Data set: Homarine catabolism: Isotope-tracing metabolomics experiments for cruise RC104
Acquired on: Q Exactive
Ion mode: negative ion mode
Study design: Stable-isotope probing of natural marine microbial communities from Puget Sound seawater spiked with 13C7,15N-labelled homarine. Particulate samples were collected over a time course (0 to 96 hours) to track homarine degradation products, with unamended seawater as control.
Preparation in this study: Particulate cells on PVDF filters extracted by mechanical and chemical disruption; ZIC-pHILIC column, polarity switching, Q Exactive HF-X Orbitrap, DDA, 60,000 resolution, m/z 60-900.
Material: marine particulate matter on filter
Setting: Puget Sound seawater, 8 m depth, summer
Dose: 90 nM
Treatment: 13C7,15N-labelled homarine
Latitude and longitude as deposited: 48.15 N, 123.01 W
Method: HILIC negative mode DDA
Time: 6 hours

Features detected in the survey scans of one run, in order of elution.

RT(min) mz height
13.02 127.0502 1.4e4
13.02 181.9581 1.3e4
13.04 207.9526 2.8e4
13.04 156.9386 1.6e4
13.06 261.8911 1.6e4
13.06 353.8497 1.5e4
13.06 224.9070 1.5e4
13.06 374.8361 1.4e4
13.09 167.9963 3.7e4
13.09 155.9994 1.9e4
13.09 66.0085 1.8e4
13.09 270.8902 1.3e4
13.11 101.0232 5.8e4
13.11 254.4030 1.6e4
13.13 206.9519 1.1e5
13.13 145.0132 9.7e4
13.13 275.1250 3.3e4
13.13 150.0300 2.4e4
13.15 134.9808 5.5e4
13.15 94.9630 5.3e4
13.15 177.0397 3.9e4
13.15 256.9466 2.2e4
13.15 295.8874 2.0e4
13.15 224.9272 1.9e4
13.15 61.0037 1.6e4
13.15 116.0341 1.5e4
13.15 258.8830 1.4e4
13.15 345.8611 1.3e4
13.15 237.9042 1.3e4
13.17 214.0805 1.1e5
13.17 136.8620 2.0e4
13.17 215.9336 1.4e4
13.20 211.2795 4.0e4
13.20 112.0392 1.6e4
13.20 202.0729 1.6e4
13.20 273.9250 1.4e4
13.22 61.1148 7.6e4
13.22 61.0169 4.1e4
13.22 133.0316 2.7e4
13.22 306.8999 1.5e4
13.22 230.0668 1.5e4
13.24 131.0351 5.6e4
13.24 149.9617 4.8e4
13.24 119.0239 2.1e4
13.24 274.8810 1.9e4
13.26 61.0009 7.7e4
13.26 421.0754 3.6e4
13.26 212.1239 1.5e4
13.28 232.9239 1.9e4
13.30 101.0231 3.6e4
13.30 144.9745 3.0e4
13.30 141.9653 2.4e4
13.30 386.8355 1.3e4
13.33 273.1568 9.9e4
13.33 232.8956 1.7e4
13.33 250.8938 1.4e4
13.35 212.1309 3.9e4
13.35 216.9304 1.6e4
13.35 296.8831 1.6e4
13.35 161.0082 1.3e4
13.37 145.0510 9.0e4
13.37 141.0004 6.6e4
13.37 61.0169 5.8e4
13.37 203.9284 2.6e4
13.37 290.8661 1.7e4
13.37 61.0038 1.6e4
13.37 165.0773 1.5e4
13.37 249.9117 1.5e4
13.37 163.0239 1.4e4
13.39 301.1629 1.1e5
13.39 166.9566 1.7e4
13.39 61.0025 1.5e4
13.39 254.9261 1.3e4
13.42 76.9901 1.1e5
13.42 121.0283 4.6e4
13.42 241.8949 4.0e4
13.42 131.0339 3.7e4
13.42 212.1223 1.9e4
13.42 258.8828 1.8e4
13.42 333.0594 1.7e4
13.42 322.9185 1.3e4
13.44 101.0232 3.3e4
13.44 140.0108 1.6e4
13.44 282.8697 1.6e4
13.44 112.9980 1.5e4
13.44 212.3611 1.3e4
13.46 190.9180 1.0e5
13.46 174.9736 2.3e4
13.46 61.0138 1.7e4
13.46 118.0035 1.3e4
13.48 145.0510 1.0e5
13.48 259.1411 9.5e4
13.48 141.0004 6.7e4
13.48 211.2806 4.4e4
13.48 116.9584 2.0e4
13.48 173.0461 1.6e4
13.48 216.0885 1.6e4
13.48 161.0459 1.4e4
13.48 117.0193 1.4e4
13.48 69.0082 1.3e4
